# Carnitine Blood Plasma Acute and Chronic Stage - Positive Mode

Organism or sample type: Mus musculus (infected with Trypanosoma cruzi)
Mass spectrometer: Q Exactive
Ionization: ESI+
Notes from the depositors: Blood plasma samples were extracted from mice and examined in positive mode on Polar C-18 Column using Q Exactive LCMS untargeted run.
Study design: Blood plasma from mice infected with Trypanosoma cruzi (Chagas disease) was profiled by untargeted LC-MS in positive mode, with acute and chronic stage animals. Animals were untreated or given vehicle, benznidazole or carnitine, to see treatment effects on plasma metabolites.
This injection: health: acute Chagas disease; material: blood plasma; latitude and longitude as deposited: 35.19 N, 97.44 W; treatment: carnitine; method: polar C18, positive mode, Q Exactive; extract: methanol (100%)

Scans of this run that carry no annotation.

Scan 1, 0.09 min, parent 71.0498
53.0029   573
53.0394   1807
71.0497   10000

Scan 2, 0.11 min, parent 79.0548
50.0157   185
51.0236   265
53.0394   2988
55.0186   201
59.0163   120
63.9984   95
64.2672   103
77.0391   884
79.0548   10000

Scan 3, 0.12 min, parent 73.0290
53.0394   514
55.0186   449
55.0550   10000
58.0420   335
73.0289   8115

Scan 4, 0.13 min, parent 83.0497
53.0394   457
55.0550   10000
83.0496   4700

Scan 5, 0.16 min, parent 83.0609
53.0393   474
55.0550   10000
83.0608   1121

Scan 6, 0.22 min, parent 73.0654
55.0550   5907
55.9351   10000
56.0503   1790
71.0297   5219
73.0654   1992

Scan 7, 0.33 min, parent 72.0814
53.0394   464
55.0550   10000
56.0502   481
57.0580   2683
72.0814   7158

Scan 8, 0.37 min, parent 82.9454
55.0549   477
56.0503   128
71.0297   622
82.9454   10000

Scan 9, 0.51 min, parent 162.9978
60.0815   363
61.0848   353
62.9824   10000
80.9456   416
103.0392   371
104.0427   575
139.9825   603
140.0298   326
162.9978   3198

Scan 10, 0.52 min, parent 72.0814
53.0394   416
55.0186   491
55.0550   10000
56.0502   512
57.0580   2861
72.0814   9824

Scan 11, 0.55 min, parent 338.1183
62.9824   345
70.0551   336
86.0968   330
131.9507   477
174.9917   506
176.0658   10000
215.9719   364
217.9870   643
233.9822   690
248.0870   1494
338.1184   1283

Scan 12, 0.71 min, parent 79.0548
53.0393   1261
56.9655   10000
63.9984   1892
67.5104   1610
76.5156   1044
79.0548   4600
